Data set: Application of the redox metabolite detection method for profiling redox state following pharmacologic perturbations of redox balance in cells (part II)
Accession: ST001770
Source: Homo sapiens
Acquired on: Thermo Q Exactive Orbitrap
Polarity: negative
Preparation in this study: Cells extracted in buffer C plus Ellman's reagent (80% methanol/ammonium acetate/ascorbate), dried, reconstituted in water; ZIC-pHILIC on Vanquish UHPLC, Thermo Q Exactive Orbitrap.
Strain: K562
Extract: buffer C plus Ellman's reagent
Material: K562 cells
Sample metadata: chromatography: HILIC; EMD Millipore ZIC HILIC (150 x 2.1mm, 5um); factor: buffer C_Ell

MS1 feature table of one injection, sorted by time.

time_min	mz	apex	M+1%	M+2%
14.05	407.146	7.5e4	21	-
14.05	132.030	5.7e4	-	-
14.05	761.391	5.5e4	-	-
14.09	445.194	3.9e5	15	-
14.09	565.294	3.2e5	23	-
14.09	173.096	2.8e5	-	-
14.09	251.094	2.7e5	-	-
14.09	229.062	2.4e5	-	-
14.09	101.024	1.8e5	-	-
14.09	173.094	1.3e5	-	-
14.09	84.009	1.3e5	-	-
14.09	188.020	7.9e4	-	-
14.09	173.117	7.7e4	-	-
14.11	557.306	6.3e4	-	-
14.11	584.325	6.2e4	-	-
14.12	348.221	3.6e5	-	-
14.12	235.122	2.8e5	-	-
14.12	543.313	2.5e5	18	-
14.12	115.004	2.3e5	-	-
14.12	154.062	2.2e5	-	-
14.12	239.140	1.2e5	-	-
14.12	739.407	9.8e4	-	-
14.12	563.298	8.6e4	22	-
14.12	127.999	7.9e4	-	-
14.12	177.029	7.1e4	-	-
14.16	156.078	9.8e5	6	-
14.16	717.426	2.7e5	32	-
14.16	145.014	1.9e5	-	-
14.16	369.188	1.2e5	-	-
14.16	719.401	1.2e5	35	-
14.16	71.014	9.7e4	-	-
14.16	815.403	8.6e4	37	-
14.16	581.259	5.8e4	-	-
14.16	77.274	5.8e4	-	-
14.18	619.308	6.1e5	22	-
14.18	370.203	3.3e5	12	-
14.20	174.102	7.6e5	5	-
14.20	173.097	3.7e5	-	-
14.20	183.113	3.0e5	-	-
14.20	169.099	2.5e5	-	-
14.20	173.098	2.3e5	-	-
14.20	173.111	2.2e5	-	-
14.20	433.175	2.1e5	-	-
14.20	559.276	1.9e5	27	-
14.20	891.539	1.5e5	36	-
14.20	869.558	1.2e5	40	-
14.20	173.115	1.1e5	-	-
14.20	213.085	9.8e4	-	-
14.20	967.534	9.6e4	43	-
14.20	163.062	9.1e4	-	-
14.20	531.336	8.2e4	-	-
14.20	989.516	7.6e4	-	-
14.20	733.391	7.5e4	-	-
14.20	132.080	7.4e4	-	-
14.20	131.077	6.7e4	-	-
14.23	94.981	9.5e5	-	-
14.23	293.176	2.6e5	21	-
14.23	199.171	2.4e5	-	-
14.23	76.970	1.0e5	-	-
14.23	195.051	6.2e4	-	-
14.23	190.036	5.7e4	-	-
14.27	237.125	4.3e5	14	3
14.27	755.375	7.9e4	-	-
14.27	629.271	7.8e4	27	-
14.27	663.273	5.8e4	-	-
14.30	178.060	2.9e5	-	-
14.30	170.997	1.1e5	-	-
14.30	114.056	9.5e4	-	-
14.34	385.163	1.7e5	-	-
14.34	101.024	1.6e5	-	-
14.34	196.090	7.4e4	-	-
14.34	469.152	7.3e4	-	-
14.34	329.072	5.9e4	-	-
14.38	96.970	7.3e5	-	-
14.38	91.022	7.2e5	-	-
14.38	80.965	2.0e5	-	-
14.41	293.064	4.4e5	6	-
14.41	291.087	7.4e4	-	-
14.41	391.041	6.7e4	-	-
14.45	94.993	3.6e5	-	-
14.45	315.046	1.2e5	-	-
14.47	279.069	5.9e4	-	-
14.49	121.030	6.6e5	-	-
14.52	235.079	2.2e5	6	-
14.52	295.034	7.3e4	-	-
14.52	171.067	6.2e4	-	-
14.56	301.051	9.5e4	-	-
14.63	213.982	1.8e5	9	-
14.63	176.936	6.2e4	-	-
14.70	100.986	2.2e5	-	-
14.70	187.120	1.2e5	-	-
14.74	121.030	7.4e5	-	-
14.78	78.959	1.4e5	-	-
14.81	116.929	1.2e5	-	-
14.81	194.906	6.8e4	-	-
14.96	94.993	4.7e5	-	-
15.00	216.929	9.4e4	-	-
15.07	128.035	4.3e5	-	-
15.11	166.055	3.6e5	7	5
15.14	91.022	6.9e5	-	-
15.14	121.030	6.3e5	-	-
15.18	115.077	3.1e5	-	-
15.25	94.993	4.6e5	-	-
15.25	152.927	8.5e4	-	-
15.29	73.030	3.0e5	-	-
15.29	78.959	1.4e5	-	-
15.29	158.944	1.2e5	-	-
15.29	192.920	9.8e4	-	-
15.36	94.981	8.1e5	-	-
15.43	156.943	2.2e5	-	-
15.47	121.030	6.1e5	-	-
15.47	100.986	2.3e5	-	-
15.51	90.971	2.7e5	-	-
15.51	135.030	1.5e5	-	-
15.58	213.982	2.8e5	-	-
15.62	94.981	7.5e5	-	-
15.65	94.993	5.5e5	-	-
15.65	118.952	9.6e4	-	-
15.76	121.030	5.7e5	-	-
15.76	96.970	5.6e5	-	-
15.80	115.077	2.9e5	-	-
15.80	129.020	1.9e5	-	-
15.80	245.954	1.1e5	-	-
15.84	90.971	2.8e5	-	-
15.84	444.949	2.5e5	-	-
15.91	156.949	1.1e5	-	-
16.02	96.970	5.1e5	-	-
16.02	128.036	3.9e5	-	-
16.05	73.030	3.2e5	-	-
16.20	96.970	4.9e5	-	-
16.27	234.926	6.7e4	-	-
16.35	129.020	1.9e5	-	-
16.49	94.981	7.3e5	-	-
16.49	96.970	4.6e5	-	-
16.60	94.993	6.7e5	-	-
16.60	78.959	1.0e5	-	-
16.60	328.926	6.8e4	-	-
16.75	128.035	3.3e5	-	-
16.86	94.981	6.9e5	-	-
16.86	90.971	2.6e5	-	-
16.89	120.972	2.2e5	-	-
16.93	91.022	6.8e5	-	-
16.93	115.077	2.8e5	-	-
16.93	80.965	1.5e5	-	-
17.00	96.970	4.3e5	-	-
17.26	94.993	7.2e5	-	-
17.26	73.030	3.2e5	-	-
17.26	172.971	2.1e5	-	-
17.26	80.965	1.5e5	-	-
17.26	74.994	7.3e4	-	-
17.30	96.970	4.1e5	-	-
17.30	115.077	2.7e5	-	-
17.30	168.961	8.3e4	-	-
17.40	90.971	2.8e5	-	-
17.44	96.970	3.7e5	-	-
17.44	75.009	1.3e5	-	-
17.44	154.960	1.3e5	-	-
17.44	154.972	1.1e5	-	-
17.48	94.993	7.7e5	-	-
17.48	73.030	3.2e5	-	-
17.48	176.942	9.3e4	-	-
17.48	78.959	9.1e4	-	-
17.55	121.030	4.6e5	-	-
17.59	250.948	1.8e5	-	-
17.66	90.971	2.8e5	-	-
17.66	100.986	2.3e5	-	-
17.70	254.919	1.4e5	-	-
17.77	94.993	8.2e5	-	-
17.77	121.030	4.1e5	-	-
17.92	73.030	3.4e5	-	-
17.92	194.953	1.5e5	-	-
17.94	394.966	7.4e5	14	9
17.95	94.981	6.8e5	-	-
18.13	91.022	6.5e5	-	-
18.13	90.971	2.4e5	-	-
18.17	100.986	3.0e5	-	-
18.35	122.968	2.6e5	-	-
18.39	120.972	2.5e5	-	-
18.39	156.909	2.1e5	-	-
18.39	158.909	8.2e4	-	-
18.39	160.910	7.4e4	-	-
18.50	234.945	6.8e4	-	-
18.50	246.930	6.1e4	-	-
18.50	180.958	5.8e4	-	-
18.50	234.958	5.8e4	-	-
18.54	224.916	1.3e5	-	-
18.54	262.908	9.8e4	-	-
18.57	328.880	1.2e5	-	-
18.57	264.908	9.2e4	-	-
18.57	370.874	7.7e4	-	-
18.57	394.852	7.0e4	-	-
18.61	291.895	9.3e4	-	-
18.61	397.860	9.1e4	-	-
18.61	436.845	8.2e4	-	-
18.61	344.878	8.1e4	-	-
18.61	333.899	7.3e4	-	-
18.61	419.867	6.7e4	-	-
18.61	417.856	6.3e4	-	-
18.63	386.881	8.7e4	-	-
18.63	412.887	6.8e4	-	-
18.65	140.978	7.4e5	-	-
18.65	143.108	5.8e5	-	-
18.65	120.972	4.0e5	-	-
18.65	89.024	2.5e5	-	-
18.65	523.820	9.9e4	-	-
18.65	505.835	8.6e4	-	-
18.65	555.810	7.3e4	-	-
18.65	376.866	7.2e4	-	-
18.65	364.874	7.2e4	-	-
18.65	396.862	6.7e4	-	-
18.65	503.824	6.3e4	-	-
18.65	449.844	6.2e4	-	-
18.65	641.778	6.0e4	-	-
18.65	661.774	5.7e4	65	-
18.65	588.794	5.5e4	-	-
18.68	91.022	8.5e5	-	-
18.68	73.030	3.2e5	-	-
18.68	101.061	2.0e5	-	-
18.68	134.986	1.5e5	-	-
18.72	538.821	5.6e4	-	-
18.75	223.028	9.6e4	-	-
18.75	296.919	6.4e4	-	-
18.75	304.901	6.2e4	-	-
18.75	394.852	6.1e4	-	-
18.79	124.002	2.1e5	-	-
18.79	75.009	2.0e5	-	-
18.79	653.797	8.9e4	-	-
18.82	222.915	1.8e5	-	-
18.82	286.891	1.7e5	-	-
18.82	297.915	1.5e5	-	-
18.82	332.901	9.7e4	-	-
18.86	73.030	4.1e5	-	-
18.86	82.975	4.0e5	-	-
18.86	313.918	2.6e5	-	-
18.86	386.881	2.4e5	-	-
18.86	439.864	1.3e5	-	-
18.90	270.943	7.7e5	-	-
18.90	453.851	7.6e5	-	-
18.90	970.688	7.4e5	-	-
18.90	368.885	5.9e5	-	-
18.90	897.708	5.8e5	-	-
18.90	526.829	5.0e5	-	-
18.90	296.919	3.2e5	-	-
18.90	256.927	2.9e5	-	-
18.90	372.894	2.7e5	-	-
18.90	389.877	2.6e5	-	-
18.90	633.297	2.5e5	-	-
18.90	362.892	1.4e5	-	-
18.91	416.900	4.1e5	-	-
18.93	296.908	8.9e5	-	-
18.93	314.900	8.7e5	-	-
18.93	246.943	8.3e5	-	-
18.93	908.711	7.2e5	-	-
18.93	864.724	7.0e5	-	-
18.93	877.712	6.7e5	-	-
18.93	123.971	6.4e5	-	-
18.93	228.944	5.3e5	-	-
18.93	376.908	5.2e5	-	-
18.93	124.972	5.0e5	-	-
18.93	480.853	4.5e5	-	-
18.93	950.693	4.3e5	-	-
18.93	739.263	4.1e5	-	-
18.93	202.953	3.8e5	-	-
18.93	983.677	3.2e5	-	-
18.93	306.922	3.0e5	-	-
18.93	560.318	2.6e5	93	-
18.93	314.919	2.4e5	-	-
18.93	91.639	2.3e5	-	-
18.93	270.929	2.0e5	-	-
18.93	580.814	1.9e5	-	-
18.93	227.202	1.7e5	-	-
18.93	402.884	1.4e5	-	-
18.95	652.792	8.1e5	-	-
18.95	666.283	2.9e5	-	-
18.95	683.444	2.9e5	-	-
18.95	696.774	1.9e5	-	-
18.95	228.950	1.7e5	-	-
18.95	235.170	1.2e5	-	-
18.95	522.863	9.2e4	-	-
18.95	683.777	8.8e4	-	-
18.97	844.728	9.8e5	-	-
18.97	80.012	9.1e5	-	-
18.97	758.758	5.2e5	-	-
18.97	277.925	5.2e5	-	-
18.97	269.928	3.1e5	-	-
18.97	686.281	2.3e5	56	-
18.97	91.638	2.0e5	-	-
18.97	343.897	2.0e5	-	-
18.97	478.858	1.9e5	-	-
18.97	335.398	1.6e5	-	-
18.97	237.125	1.5e5	-	-
18.97	257.922	1.5e5	-	-
18.97	419.867	1.4e5	-	-
18.97	303.909	1.4e5	-	-
18.97	527.830	1.2e5	-	-
18.97	454.352	9.7e4	-	-
18.99	580.314	2.3e5	-	-
18.99	697.109	7.0e4	-	-
18.99	468.855	5.5e4	-	-
19.00	738.760	9.7e5	-	-
19.00	204.971	7.5e5	-	-
19.00	484.851	7.5e5	-	-
19.00	188.931	5.3e5	-	-
19.00	171.961	4.4e5	-	-
19.00	295.405	4.2e5	-	-
19.00	931.697	3.2e5	-	-
19.00	482.871	3.0e5	-	-
19.00	100.002	2.1e5	-	-
19.00	400.896	2.1e5	-	-
19.00	237.932	1.9e5	-	-
19.00	438.866	1.9e5	-	-
19.00	311.892	1.5e5	-	-
19.00	233.155	1.3e5	-	-
19.00	654.791	1.1e5	-	-
19.04	310.935	5.0e5	-	-
19.04	167.961	3.1e5	-	-
19.04	200.957	3.1e5	-	-
19.04	164.978	2.3e5	-	-
19.04	222.915	1.9e5	-	-
19.04	294.882	1.8e5	-	-
19.04	666.783	1.7e5	-	-
19.04	328.880	1.4e5	-	-
19.04	333.899	1.4e5	-	-
19.04	692.786	1.2e5	-	-
19.04	648.120	9.5e4	-	-
19.07	294.921	2.8e5	-	-
19.07	389.878	2.2e5	-	-
19.07	314.919	1.8e5	-	-
19.07	228.947	1.7e5	-	-
19.07	294.918	1.6e5	-	-
19.07	291.895	1.3e5	-	-
19.07	281.249	1.2e5	-	-
19.07	293.920	9.6e4	-	-
19.07	286.890	8.5e4	-	-
19.07	436.845	7.7e4	-	-
19.11	613.301	3.1e5	-	-
19.11	190.955	1.5e5	-	-
19.11	356.904	1.2e5	-	-
19.11	370.874	1.2e5	-	-
19.11	386.881	1.0e5	-	-
19.11	228.840	7.9e4	-	-
19.11	264.908	6.9e4	-	-
19.13	240.950	6.9e4	-	-
19.14	719.768	1.3e5	-	-
19.14	333.899	9.4e4	-	-
19.14	246.930	5.7e4	-	-
19.16	439.863	6.6e4	-	-
19.16	246.898	6.0e4	-	-
19.18	266.929	3.7e5	-	-
19.18	224.916	1.4e5	-	-
19.18	142.983	1.0e5	-	-
19.18	228.917	9.7e4	-	-
19.18	344.878	8.8e4	-	-
19.18	434.844	8.6e4	-	-
19.18	311.892	7.1e4	-	-
19.18	262.907	6.9e4	-	-
19.18	297.915	6.2e4	-	-
19.22	291.896	7.6e4	-	-
19.22	684.782	6.5e4	-	-
19.22	578.812	6.0e4	-	-
19.25	895.374	1.3e5	-	-
19.25	789.409	1.2e5	-	-
19.25	838.063	1.0e5	-	-
19.25	944.026	6.5e4	-	-
19.29	94.993	5.8e5	-	-
19.29	860.053	1.8e5	-	-
19.29	117.019	1.4e5	-	-
19.29	754.088	1.2e5	-	-
19.29	739.262	1.1e5	-	-
19.29	505.835	6.6e4	-	-
19.29	332.901	6.5e4	-	-
19.29	100.982	5.7e4	-	-
19.32	156.943	1.6e5	-	-
19.32	138.020	1.2e5	-	-
19.32	98.025	6.9e4	-	-
19.32	170.028	6.0e4	-	-
19.32	145.051	5.9e4	-	-
19.36	94.981	7.5e5	-	-
19.36	224.083	5.8e4	-	-
19.36	116.929	5.8e4	-	-
19.38	693.766	1.0e5	37	-
19.38	640.782	1.0e5	30	-
19.40	408.856	3.1e5	-	-
19.40	375.870	1.6e5	-	-
19.40	587.799	1.0e5	26	-
19.40	673.770	9.9e4	16	-
19.40	567.803	9.6e4	-	-
19.40	620.786	8.2e4	-	-
19.42	522.806	2.2e5	-	-
19.42	355.873	2.1e5	-	-
19.42	628.773	2.0e5	10	-
19.42	562.801	1.7e5	-	-
19.42	681.757	7.8e4	-	-
19.42	595.786	7.2e4	33	-
19.42	648.770	7.1e4	44	-
19.43	310.878	7.7e5	4	6
19.43	416.843	7.6e5	5	5
19.43	350.871	6.3e5	-	-
19.43	456.835	3.8e5	-	-
19.43	120.972	3.1e5	-	-
